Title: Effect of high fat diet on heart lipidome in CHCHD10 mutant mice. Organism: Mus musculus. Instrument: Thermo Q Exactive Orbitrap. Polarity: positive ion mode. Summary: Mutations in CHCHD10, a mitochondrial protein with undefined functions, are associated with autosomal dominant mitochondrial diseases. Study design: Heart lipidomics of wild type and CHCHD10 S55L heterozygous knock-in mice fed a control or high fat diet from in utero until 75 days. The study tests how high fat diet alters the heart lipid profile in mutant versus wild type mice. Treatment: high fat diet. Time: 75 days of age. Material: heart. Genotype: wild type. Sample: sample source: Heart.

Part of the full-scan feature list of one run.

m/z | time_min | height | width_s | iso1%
391.2838 | 16.33 | 6.4e5 | 20 | -
777.0562 | 16.35 | 8.8e5 | 7 | 96
523.5997 | 16.35 | 7.4e5 | 8 | -
1077.3422 | 16.35 | 6.8e5 | 5 | -
1128.3362 | 16.35 | 5.7e5 | 5 | 199
862.6208 | 16.35 | 5.6e5 | 7 | -
824.6156 | 16.37 | 5.4e5 | 8 | -
742.5295 | 16.39 | 3.2e6 | 21 | 34
804.5889 | 16.39 | 1.2e6 | 10 | 57
880.5799 | 16.39 | 1.0e6 | 9 | 71
722.5459 | 16.39 | 4.5e5 | 8 | -
522.5971 | 16.41 | 1.9e6 | 13 | -
818.6054 | 16.41 | 1.1e6 | 8 | 77
730.5317 | 16.41 | 1.0e6 | 10 | -
685.5643 | 16.41 | 6.6e5 | 8 | -
752.5204 | 16.42 | 1.7e6 | 10 | 40
704.4944 | 16.42 | 1.1e6 | 7 | -
388.3414 | 16.42 | 7.2e5 | 15 | -
429.3717 | 16.42 | 4.9e5 | 9 | -
794.5662 | 16.44 | 5.0e6 | 14 | 45
796.5832 | 16.44 | 2.5e6 | 13 | 51
754.5330 | 16.44 | 1.2e6 | 8 | -
816.5485 | 16.44 | 1.0e6 | 10 | -
789.5311 | 16.44 | 7.8e5 | 7 | -
721.5856 | 16.44 | 6.1e5 | 6 | -
532.4111 | 16.44 | 5.5e5 | 6 | -
874.4936 | 16.48 | 2.2e6 | 8 | 46
752.5564 | 16.48 | 2.0e6 | 8 | -
372.3184 | 16.48 | 1.1e6 | 20 | -
774.5776 | 16.48 | 6.2e5 | 6 | -
766.5727 | 16.50 | 4.5e6 | 13 | 62
760.6244 | 16.50 | 2.0e6 | 9 | 51
746.5122 | 16.52 | 2.8e6 | 13 | 51
793.5562 | 16.52 | 1.6e6 | 9 | -
577.5175 | 16.54 | 2.5e6 | 11 | 45
937.6657 | 16.54 | 1.5e6 | 7 | -
820.5216 | 16.56 | 4.6e6 | 10 | 57
850.5582 | 16.65 | 2.3e6 | 10 | -
821.5853 | 16.67 | 4.6e6 | 14 | -
583.3234 | 16.67 | 1.9e6 | 9 | -
645.5438 | 16.73 | 4.3e6 | 9 | -
734.5098 | 16.73 | 2.1e6 | 10 | -
925.5138 | 16.73 | 1.8e6 | 9 | -
603.2923 | 16.73 | 9.0e5 | 13 | -
341.3044 | 16.75 | 2.9e6 | 13 | -
768.5892 | 16.75 | 1.6e6 | 8 | -
809.6496 | 16.77 | 5.9e6 | 11 | -
988.6818 | 16.77 | 2.1e6 | 6 | -
808.4818 | 16.79 | 5.3e6 | 11 | 54
913.5790 | 16.81 | 5.6e6 | 10 | 52
865.6413 | 16.83 | 2.9e6 | 7 | -
812.5162 | 16.88 | 6.9e6 | 7 | 58
742.5739 | 16.88 | 1.5e6 | 8 | -
720.5515 | 16.88 | 1.1e6 | 9 | -
891.6542 | 16.90 | 2.6e6 | 7 | -
828.4892 | 16.90 | 6.4e5 | 7 | -
754.5754 | 16.92 | 7.5e5 | 8 | -
797.5282 | 16.96 | 1.5e6 | 8 | -
774.5421 | 16.98 | 2.3e6 | 10 | -
551.5024 | 17.00 | 2.6e6 | 6 | -
758.4563 | 17.02 | 4.9e6 | 14 | -
885.5458 | 17.05 | 2.5e6 | 13 | -
796.5241 | 17.05 | 2.4e6 | 14 | -
722.5111 | 17.05 | 2.0e6 | 9 | -
731.5940 | 17.05 | 1.6e6 | 8 | -
788.5389 | 17.05 | 1.5e6 | 8 | -
552.5060 | 17.05 | 9.0e5 | 6 | -
339.2889 | 17.13 | 6.8e5 | 16 | -
771.5140 | 17.15 | 4.4e6 | 14 | 42
846.5974 | 17.15 | 3.8e6 | 11 | 70
822.5409 | 17.15 | 3.2e6 | 11 | 47
700.2317 | 17.15 | 1.8e6 | 8 | 61
850.6532 | 17.15 | 9.5e5 | 7 | -
826.5592 | 17.17 | 2.8e6 | 15 | 59
804.5486 | 17.19 | 3.2e6 | 10 | 37
638.6056 | 17.19 | 1.5e6 | 8 | 58
860.5414 | 17.19 | 1.1e6 | 6 | -
706.5393 | 17.19 | 1.1e6 | 14 | -
799.5474 | 17.21 | 1.7e6 | 9 | -
909.5436 | 17.23 | 1.5e6 | 13 | 55
727.5728 | 17.23 | 1.4e6 | 7 | -
641.3030 | 17.23 | 7.4e5 | 7 | -
707.5434 | 17.25 | 8.1e5 | 6 | -
388.3414 | 17.25 | 7.9e5 | 20 | -
910.6331 | 17.25 | 5.8e5 | 5 | -
814.5699 | 17.27 | 4.7e6 | 7 | 55
724.5279 | 17.27 | 2.7e6 | 13 | 37
690.5069 | 17.27 | 1.4e6 | 8 | 51
778.4757 | 17.27 | 1.1e6 | 5 | -
800.5523 | 17.27 | 7.2e5 | 6 | -
391.2835 | 17.27 | 6.8e5 | 13 | -
762.5037 | 17.28 | 6.7e6 | 9 | 68
841.6402 | 17.28 | 1.4e6 | 5 | 54
856.5826 | 17.28 | 1.2e6 | 8 | -
734.5605 | 17.28 | 9.6e5 | 10 | -
599.5026 | 17.30 | 6.0e6 | 9 | 38
820.5469 | 17.30 | 5.5e6 | 14 | 56
779.5396 | 17.32 | 1.9e6 | 10 | -
710.5117 | 17.32 | 8.5e5 | 8 | -
846.5410 | 17.36 | 2.2e6 | 14 | 48
690.5418 | 17.38 | 1.9e6 | 9 | -
700.5713 | 17.38 | 1.7e6 | 9 | -
385.3459 | 17.38 | 1.1e6 | 9 | -
867.6552 | 17.40 | 1.9e6 | 13 | 53
499.5204 | 17.40 | 1.1e6 | 8 | -
788.5160 | 17.42 | 5.6e6 | 9 | -
749.6148 | 17.42 | 5.1e6 | 11 | 48
653.5496 | 17.42 | 2.9e6 | 11 | -
784.4873 | 17.44 | 1.5e6 | 9 | -
913.5779 | 17.44 | 1.5e6 | 7 | -
822.5406 | 17.44 | 1.3e6 | 14 | -
930.6033 | 17.46 | 3.4e6 | 10 | 62
804.4940 | 17.46 | 2.2e6 | 10 | -
785.5114 | 17.46 | 2.1e6 | 9 | -
744.5543 | 17.46 | 1.4e6 | 8 | -
775.5922 | 17.48 | 3.7e6 | 10 | 50
850.5565 | 17.48 | 1.9e6 | 10 | 42
654.5514 | 17.48 | 1.1e6 | 10 | -
492.4765 | 17.48 | 5.6e5 | 11 | -
846.5975 | 17.50 | 1.2e6 | 8 | -
911.5609 | 17.51 | 3.5e6 | 8 | 45
856.5815 | 17.51 | 1.8e6 | 9 | -
736.5282 | 17.51 | 1.2e6 | 9 | -
731.6059 | 17.51 | 9.3e5 | 6 | -
766.6309 | 17.53 | 3.3e6 | 8 | -
804.5255 | 17.53 | 1.4e6 | 6 | -
716.5550 | 17.53 | 1.4e6 | 7 | -
651.5336 | 17.53 | 1.1e6 | 13 | -
1191.7712 | 17.55 | 1.2e6 | 9 | -
372.3185 | 17.55 | 1.1e6 | 14 | -
758.6394 | 17.55 | 1.1e6 | 15 | -
814.5355 | 17.55 | 9.2e5 | 8 | -
814.5708 | 17.57 | 6.2e6 | 8 | 48
918.6855 | 17.57 | 1.5e6 | 8 | 48
757.6359 | 17.57 | 1.2e6 | 11 | -
337.2731 | 17.57 | 3.8e5 | 6 | -
774.5896 | 17.59 | 3.7e6 | 10 | -
576.5704 | 17.59 | 1.5e6 | 6 | -
738.6220 | 17.59 | 1.0e6 | 8 | -
844.6181 | 17.59 | 6.1e5 | 9 | -
738.5045 | 17.61 | 2.7e6 | 8 | 59
1192.7744 | 17.61 | 1.1e6 | 7 | -
848.6142 | 17.63 | 1.1e6 | 11 | -
429.3720 | 17.63 | 8.7e5 | 16 | -
641.5504 | 17.63 | 8.5e5 | 8 | -
604.4955 | 17.63 | 8.1e5 | 11 | -
687.5579 | 17.63 | 6.4e5 | 8 | -
692.5581 | 17.65 | 5.1e6 | 11 | 45
575.5034 | 17.65 | 3.4e6 | 9 | 43
762.5420 | 17.65 | 1.2e6 | 10 | -
586.4373 | 17.65 | 1.1e6 | 7 | -
532.4106 | 17.65 | 7.4e5 | 9 | -
554.4766 | 17.65 | 4.2e5 | 11 | -
743.6053 | 17.67 | 5.1e6 | 10 | 49
786.4808 | 17.67 | 3.5e6 | 13 | 58
753.5413 | 17.67 | 9.3e5 | 9 | -
536.5038 | 17.67 | 9.2e5 | 11 | -
717.5528 | 17.67 | 5.7e5 | 10 | -
365.2642 | 17.67 | 3.4e5 | 10 | -
508.2818 | 17.69 | 3.9e6 | 13 | 30
862.6197 | 17.69 | 2.0e6 | 8 | -
749.4390 | 17.69 | 1.8e6 | 5 | -
817.6409 | 17.69 | 3.4e5 | 7 | -
849.6472 | 17.71 | 5.3e6 | 9 | 61
385.2731 | 17.71 | 3.2e6 | 14 | -
818.5671 | 17.71 | 2.1e6 | 15 | 51
886.6298 | 17.73 | 3.1e6 | 17 | 64
804.5515 | 17.73 | 2.8e6 | 11 | 45
526.2925 | 17.73 | 2.7e6 | 15 | -
364.2604 | 17.73 | 2.2e6 | 10 | -
654.5523 | 17.73 | 1.2e6 | 6 | -
861.5467 | 17.73 | 3.3e5 | 8 | -
747.6011 | 17.74 | 4.1e6 | 10 | -
601.5188 | 17.74 | 3.0e6 | 9 | 51
807.6353 | 17.74 | 2.5e6 | 8 | 47
805.6419 | 17.74 | 2.2e6 | 8 | 46
653.5495 | 17.74 | 1.6e6 | 16 | -
386.2765 | 17.74 | 1.5e6 | 7 | -
518.4931 | 17.74 | 1.5e6 | 9 | -
391.2832 | 17.74 | 7.5e5 | 25 | -
718.5714 | 17.78 | 4.5e6 | 11 | 65
920.5994 | 17.78 | 2.8e6 | 8 | 47
531.4070 | 17.78 | 2.0e6 | 28 | -
860.5413 | 17.80 | 1.2e6 | 13 | -
390.2764 | 17.80 | 8.4e5 | 5 | -
633.5229 | 17.82 | 3.6e6 | 11 | 54
875.6605 | 17.82 | 2.3e6 | 9 | -
813.5021 | 17.82 | 1.3e6 | 6 | -
780.6326 | 17.82 | 1.0e6 | 8 | -
764.5536 | 17.84 | 1.1e6 | 9 | -
591.5337 | 17.88 | 3.5e6 | 10 | 54
388.3413 | 17.88 | 7.4e5 | 21 | -
834.7525 | 17.92 | 4.2e6 | 15 | -
915.5969 | 17.92 | 2.9e6 | 10 | -
655.5661 | 17.95 | 6.4e6 | 9 | 59
625.5192 | 17.97 | 3.1e6 | 9 | -
629.5479 | 17.99 | 6.7e6 | 11 | 56
906.6046 | 18.01 | 5.9e6 | 11 | 65
889.5799 | 18.01 | 3.7e6 | 10 | 59
835.2378 | 18.01 | 1.7e6 | 10 | -
